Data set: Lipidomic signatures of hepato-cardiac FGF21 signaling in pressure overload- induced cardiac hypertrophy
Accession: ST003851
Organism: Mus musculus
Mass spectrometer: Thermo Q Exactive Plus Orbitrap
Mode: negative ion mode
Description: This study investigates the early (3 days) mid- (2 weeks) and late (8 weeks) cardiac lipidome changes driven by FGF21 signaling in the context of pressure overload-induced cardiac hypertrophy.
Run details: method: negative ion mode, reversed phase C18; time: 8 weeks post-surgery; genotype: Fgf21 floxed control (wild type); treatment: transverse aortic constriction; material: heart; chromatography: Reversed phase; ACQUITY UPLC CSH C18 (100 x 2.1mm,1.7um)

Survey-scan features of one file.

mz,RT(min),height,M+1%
216.879,19.31,2.9e5,-
218.877,19.31,2.3e5,-
178.858,19.31,6.1e4,-
224.880,19.32,2.3e5,-
219.878,19.36,3.1e5,-
178.858,19.42,8.3e4,-
178.858,19.47,8.1e4,-
155.886,19.52,3.4e5,-
210.848,19.60,6.3e4,-
176.858,19.65,7.2e4,-
178.858,19.69,1.1e5,-
210.848,19.70,6.0e4,-
155.886,19.73,3.4e5,-
189.888,19.74,3.9e5,-
220.877,19.74,3.3e5,-
258.901,19.74,2.5e5,-
218.877,19.75,1.8e5,-
176.858,19.78,7.3e4,-
243.899,19.79,2.8e5,-
158.081,19.82,2.9e5,-
189.888,19.87,3.5e5,-
178.858,19.87,1.3e5,-
158.885,19.89,3.0e5,-
172.097,19.89,2.0e5,-
158.081,19.91,2.3e5,-
